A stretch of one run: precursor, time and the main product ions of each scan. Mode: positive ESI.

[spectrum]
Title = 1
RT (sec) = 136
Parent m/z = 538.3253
535.776  42.2%
507.175  27.6%
453.106  29.9%
422.309  34.2%
398.338  28.2%
378.136  26.6%
375.203  26.6%
318.112  31.2%
310.210  29.2%
305.153  36.5%
297.116  35.2%
285.117  29.9%
277.094  26.9%
259.127  28.2%
259.092  34.9%
245.133  25.6%
242.111  31.2%
233.078  51.8%
221.142  54.2%
189.042  30.2%
180.100  54.5%
177.113  94.4%
175.090  30.6%
173.133  25.9%
169.065  30.6%
161.057  35.9%
155.066  33.5%
151.073  54.2%
148.073  26.3%
133.086  100.0%
111.042  27.2%
110.089  26.3%
89.061  58.2%

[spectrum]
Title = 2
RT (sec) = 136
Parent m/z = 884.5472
866.474  44.2%
831.710  39.3%
621.123  37.1%
424.139  35.7%
414.330  37.9%
311.124  39.3%
299.089  41.5%
283.172  36.2%
253.193  100.0%
248.093  35.3%
222.120  38.4%
129.055  65.2%
126.127  49.6%

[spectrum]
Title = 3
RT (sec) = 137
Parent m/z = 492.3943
476.369  4.7%
475.362  30.0%
474.358  100.0%
128.070  17.4%

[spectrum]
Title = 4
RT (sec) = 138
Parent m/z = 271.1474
225.094  60.0%
224.081  12.1%
212.085  24.5%
211.078  15.2%
210.067  19.4%
210.006  6.8%
208.084  18.2%
207.080  100.0%
206.068  7.0%
197.095  19.1%
195.081  15.4%
191.086  8.9%
189.076  6.6%
182.072  29.9%
181.064  16.3%
179.086  41.3%
178.079  28.0%
177.070  7.5%
169.102  9.9%
169.063  18.6%
167.085  7.1%
165.070  9.1%
159.097  6.6%
146.076  6.9%
144.056  11.2%
141.068  17.7%
134.073  7.4%
131.084  8.8%
131.048  53.7%
121.064  21.5%
119.047  7.5%
116.060  10.4%
115.057  14.1%
107.048  85.9%
105.067  12.6%
91.055  18.3%

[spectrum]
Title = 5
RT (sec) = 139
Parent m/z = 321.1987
275.176  5.7%
261.158  7.8%
233.165  10.2%
196.097  19.8%
178.086  34.1%
169.105  6.4%
168.102  57.4%
151.094  5.8%
150.091  100.0%
137.080  8.3%
136.076  85.5%
134.100  5.0%
127.093  3.3%
126.091  21.9%
122.096  6.5%
109.085  7.3%
108.080  61.5%
107.075  3.5%

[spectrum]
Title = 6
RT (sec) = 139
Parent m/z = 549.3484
525.280  6.1%
481.260  6.5%
435.233  5.8%
420.231  5.7%
419.229  9.0%
391.192  8.3%
377.134  10.4%
375.202  8.9%
349.189  10.2%
339.214  5.8%
323.127  22.2%
321.184  16.0%
303.165  10.9%
293.191  6.7%
287.152  8.6%
287.115  6.2%
283.172  23.6%
229.049  9.9%
221.141  11.7%
196.096  7.2%
177.112  83.5%
175.098  6.1%
134.092  7.3%
133.086  100.0%
131.070  16.4%
117.091  6.5%
89.060  21.9%
87.042  5.9%

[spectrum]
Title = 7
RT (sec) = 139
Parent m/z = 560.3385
558.380  20.2%
558.307  19.5%
557.795  30.0%
557.302  100.0%
481.262  17.5%
479.247  22.7%
434.163  20.5%
393.215  22.8%
375.194  18.2%
350.169  17.7%
323.021  33.4%
317.165  18.5%
277.100  23.4%
243.124  27.3%
233.067  19.8%
229.053  47.6%
221.141  46.8%
188.100  20.2%
180.102  17.9%
177.112  78.2%
144.076  23.2%
133.086  87.9%
120.083  21.2%
89.058  33.4%

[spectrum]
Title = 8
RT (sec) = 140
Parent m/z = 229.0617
200.047  4.7%
186.063  5.0%
185.060  34.6%
184.052  13.5%
183.042  3.5%
173.062  7.0%
168.058  6.4%
158.068  14.6%
157.065  100.0%
155.059  10.8%
145.064  3.1%
139.054  17.3%
131.049  11.1%
129.069  16.9%
128.062  38.0%
103.054  5.0%

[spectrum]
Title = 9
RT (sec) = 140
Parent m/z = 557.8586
539.181  30.1%
497.230  30.1%
479.249  29.5%
459.996  31.0%
445.021  32.7%
402.494  25.7%
365.157  36.8%
345.975  31.9%
327.194  25.4%
323.020  37.4%
301.985  36.0%
287.968  41.5%
286.997  28.7%
275.166  28.1%
275.041  31.3%
230.048  25.7%
229.053  78.4%
223.098  25.4%
222.131  39.8%
221.143  49.7%
180.102  85.4%
177.110  100.0%
175.083  40.9%
171.108  27.2%
157.064  30.7%
137.059  29.5%
133.087  66.7%
122.071  34.2%
89.057  35.7%

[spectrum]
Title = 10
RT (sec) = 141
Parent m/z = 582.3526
580.317  46.0%
579.817  68.0%
579.312  59.3%
558.027  20.6%
523.274  14.0%
463.259  13.5%
283.178  13.7%
229.051  18.4%
221.139  26.4%
210.109  13.1%
188.104  21.4%
177.111  88.2%
144.079  28.0%
133.085  100.0%
89.057  25.8%

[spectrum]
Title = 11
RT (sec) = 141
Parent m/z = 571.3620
569.311  8.9%
551.290  4.4%
525.294  4.5%
523.274  8.8%
508.289  4.4%
479.255  8.5%
435.221  5.8%
419.226  5.7%
375.203  7.2%
309.191  4.6%
287.155  6.4%
283.176  12.9%
261.127  6.7%
243.125  6.9%
239.152  5.8%
222.142  5.4%
221.138  26.5%
195.122  5.5%
178.115  7.5%
177.112  93.8%
177.082  5.9%
175.097  11.6%
166.091  7.9%
134.090  4.3%
133.086  100.0%
124.083  6.0%
89.059  16.3%
87.042  5.9%

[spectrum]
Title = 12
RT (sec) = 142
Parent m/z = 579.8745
569.320  10.7%
561.395  14.4%
560.386  35.8%
557.302  13.1%
525.284  13.2%
435.219  13.6%
375.197  14.6%
283.169  19.1%
256.214  15.3%
255.212  66.6%
251.083  9.8%
229.042  10.4%
221.138  19.9%
188.108  12.2%
178.114  10.9%
177.113  77.8%
166.088  15.2%
161.134  12.3%
147.118  11.6%
144.078  21.4%
133.085  100.0%
117.091  11.3%
89.059  26.6%

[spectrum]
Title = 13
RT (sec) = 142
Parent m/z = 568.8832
567.366  9.3%
551.303  8.6%
525.282  7.7%
515.298  6.4%
435.220  7.8%
419.225  6.0%
379.028  6.6%
345.146  6.0%
333.107  6.1%
305.155  7.2%
287.144  7.1%
283.175  10.9%
277.099  6.1%
257.039  6.7%
251.083  9.7%
239.149  7.8%
221.136  24.4%
199.093  13.7%
189.062  8.1%
178.126  6.5%
177.113  83.4%
144.072  6.7%
134.088  11.2%
133.086  100.0%
131.064  6.9%
120.072  6.4%
117.088  7.7%
111.046  6.7%
89.060  14.2%
87.045  9.0%

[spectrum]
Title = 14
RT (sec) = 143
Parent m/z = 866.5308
850.491  69.0%
253.195  100.0%

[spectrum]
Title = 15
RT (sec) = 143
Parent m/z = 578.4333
576.390  52.5%
561.397  17.4%
560.398  56.6%
559.399  12.6%
558.385  8.4%
525.297  9.1%
481.268  11.7%
435.283  13.0%
425.143  8.2%
396.334  12.1%
357.229  8.8%
277.095  10.5%
273.224  9.2%
265.173  9.9%
256.212  14.9%
255.212  100.0%
254.202  9.2%
253.196  20.2%
221.143  17.9%
210.112  10.6%
191.022  8.8%
178.119  9.4%
177.112  31.1%
161.133  59.1%
161.076  8.0%
151.111  8.8%
151.042  10.1%
147.111  16.3%
147.045  8.1%
145.104  16.0%
133.086  80.9%
126.127  10.1%
124.109  13.2%
114.092  19.8%
89.059  15.4%

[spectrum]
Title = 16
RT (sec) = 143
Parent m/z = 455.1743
395.113  6.1%
377.115  6.8%
349.103  4.5%
257.044  7.2%
255.066  9.9%
251.079  7.6%
240.075  6.4%
239.070  16.8%
229.053  3.1%
215.075  4.2%
207.050  5.3%
200.077  25.4%
199.076  100.0%
181.066  3.2%
133.064  5.4%
107.049  21.6%

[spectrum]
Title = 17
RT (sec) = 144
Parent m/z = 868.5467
866.488  100.0%

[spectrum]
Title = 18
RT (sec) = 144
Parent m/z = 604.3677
602.338  30.4%
601.829  63.9%
601.332  49.8%
595.339  12.3%
560.398  13.8%
507.293  14.0%
445.747  30.1%
399.346  26.1%
398.342  94.9%
375.193  12.1%
347.170  13.7%
331.166  14.5%
309.189  18.1%
283.176  43.2%
275.995  13.2%
221.138  30.2%
188.102  27.6%
177.112  85.0%
166.093  17.1%
144.077  39.5%
134.090  19.2%
133.087  100.0%
133.066  18.6%
89.059  36.5%

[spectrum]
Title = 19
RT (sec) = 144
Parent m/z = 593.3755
591.323  16.8%
560.392  9.8%
481.268  7.9%
479.245  6.5%
469.176  7.3%
468.246  9.5%
468.158  17.0%
467.247  8.1%
466.237  9.6%
442.204  9.0%
441.205  15.1%
399.343  11.1%
398.340  40.2%
345.176  10.8%
344.174  18.5%
343.168  14.3%
331.169  6.5%
328.118  9.0%
317.122  25.3%
316.119  75.8%
287.149  10.9%
287.093  45.7%
286.075  16.7%
285.077  68.9%
283.178  18.7%
251.081  9.6%
237.029  7.7%
221.139  12.0%
178.111  11.0%
177.111  71.8%
175.094  7.5%
153.017  12.5%
137.056  10.3%
133.086  100.0%
89.059  44.9%

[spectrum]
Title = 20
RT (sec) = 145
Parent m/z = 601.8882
561.404  7.8%
560.393  14.5%
481.263  8.7%
445.750  16.3%
437.237  8.0%
399.346  22.9%
398.342  81.9%
393.209  9.5%
339.218  10.9%
337.212  9.4%
321.127  7.8%
319.195  12.3%
283.174  13.9%
234.990  17.0%
232.130  11.7%
221.140  25.7%
199.094  7.6%
188.107  12.4%
178.116  11.5%
177.113  78.5%
175.094  7.4%
168.097  7.5%
133.086  100.0%
124.078  8.2%
117.086  8.7%
89.060  32.2%

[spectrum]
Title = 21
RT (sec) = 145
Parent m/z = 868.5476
868.503  100.0%

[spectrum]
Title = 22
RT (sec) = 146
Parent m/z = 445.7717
430.336  8.3%
428.316  6.4%
400.349  6.3%
399.345  30.6%
398.343  100.0%
277.097  6.6%
273.221  4.1%
251.079  18.1%
233.072  6.7%
207.055  10.1%
189.043  3.5%
181.040  3.4%
163.029  3.4%
129.055  3.3%
98.095  4.8%

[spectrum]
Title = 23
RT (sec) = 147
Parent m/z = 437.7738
399.345  43.2%
398.342  100.0%
365.149  21.4%
321.126  29.5%
277.096  92.0%
251.080  78.4%
240.115  23.9%
233.070  54.6%
225.066  15.6%
218.098  40.7%
207.055  72.0%
196.087  62.3%
189.043  26.7%
181.041  18.7%
177.113  48.6%
174.073  37.9%
160.047  15.3%
145.018  20.6%
133.086  49.0%
98.096  24.6%

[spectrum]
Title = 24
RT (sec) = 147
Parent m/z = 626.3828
624.033  37.6%
623.033  100.0%
622.030  5.2%
559.019  4.7%
542.013  3.7%
541.010  13.9%
540.005  4.0%
478.993  5.1%
477.993  3.4%
221.138  5.7%
177.112  18.9%
146.095  3.8%
134.090  3.7%
133.086  44.5%
124.081  5.2%
102.068  4.2%
89.059  10.9%
87.042  3.8%

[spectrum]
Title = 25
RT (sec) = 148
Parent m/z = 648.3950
646.354  28.0%
645.858  43.8%
645.356  33.3%
283.176  18.3%
221.140  28.8%
188.104  27.5%
177.112  68.5%
166.089  20.8%
144.078  36.8%
133.085  100.0%
89.060  17.6%

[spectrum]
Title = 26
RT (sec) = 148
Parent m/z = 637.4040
611.328  7.3%
602.032  8.3%
569.312  7.0%
525.295  6.6%
523.270  8.3%
463.252  5.8%
435.219  6.2%
419.224  7.0%
391.195  12.0%
375.209  6.7%
347.166  8.2%
331.178  6.7%
309.194  8.1%
287.146  7.1%
283.172  17.8%
265.160  6.2%
243.123  7.8%
222.148  6.4%
221.141  21.3%
199.092  6.4%
178.118  13.7%
177.112  92.7%
166.095  9.8%
144.079  6.3%
134.088  8.6%
133.086  100.0%
131.070  7.9%
102.069  7.1%
89.060  19.2%

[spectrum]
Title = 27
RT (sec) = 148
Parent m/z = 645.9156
644.015  6.0%
613.344  6.2%
611.324  5.2%
595.345  5.0%
569.306  5.1%
551.304  7.4%
523.272  4.8%
463.264  8.1%
375.209  7.6%
331.176  10.5%
309.191  7.0%
287.146  6.8%
283.175  10.9%
221.137  31.7%
210.118  11.8%
199.099  5.3%
188.103  13.2%
177.113  67.5%
175.094  9.6%
166.091  21.3%
159.106  4.8%
144.078  22.6%
133.085  100.0%
131.068  7.1%
102.067  7.1%
89.059  15.0%

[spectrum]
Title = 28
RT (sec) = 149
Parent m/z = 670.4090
668.371  40.9%
667.868  56.9%
667.369  59.9%
221.141  22.9%
188.104  21.9%
177.112  80.0%
166.091  50.7%
144.077  61.4%
133.086  100.0%
89.059  29.5%

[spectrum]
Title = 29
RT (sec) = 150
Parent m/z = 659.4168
657.368  7.5%
639.358  6.3%
613.341  6.1%
569.316  4.5%
523.276  6.8%
479.249  5.4%
463.245  4.9%
435.218  5.0%
419.224  5.9%
393.209  5.0%
391.194  5.9%
375.199  4.9%
331.172  7.1%
309.191  5.4%
287.147  6.3%
283.177  14.7%
265.165  5.0%
243.119  5.6%
239.152  4.7%
221.140  24.0%
199.093  6.4%
188.106  10.9%
178.117  8.0%
177.113  78.8%
175.097  8.1%
166.090  7.8%
155.100  4.6%
144.077  14.0%
134.090  4.4%
133.086  100.0%
131.069  5.3%
89.058  20.3%

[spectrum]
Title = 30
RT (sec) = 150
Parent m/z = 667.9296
622.029  6.9%
613.343  7.1%
479.249  6.4%
331.173  7.4%
283.179  10.7%
232.131  6.8%
222.145  6.5%
221.140  31.4%
210.118  12.1%
188.104  24.4%
178.116  8.7%
177.113  79.6%
166.091  32.8%
144.078  39.2%
134.088  6.8%
133.086  100.0%
131.071  6.6%
102.068  8.4%
89.060  23.2%

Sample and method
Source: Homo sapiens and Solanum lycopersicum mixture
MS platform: maXis
Preparation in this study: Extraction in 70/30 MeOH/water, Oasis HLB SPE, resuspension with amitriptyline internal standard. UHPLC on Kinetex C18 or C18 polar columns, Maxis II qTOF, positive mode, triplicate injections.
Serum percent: 0
Extract: 70/30 methanol/water, SPE Oasis HLB
Material: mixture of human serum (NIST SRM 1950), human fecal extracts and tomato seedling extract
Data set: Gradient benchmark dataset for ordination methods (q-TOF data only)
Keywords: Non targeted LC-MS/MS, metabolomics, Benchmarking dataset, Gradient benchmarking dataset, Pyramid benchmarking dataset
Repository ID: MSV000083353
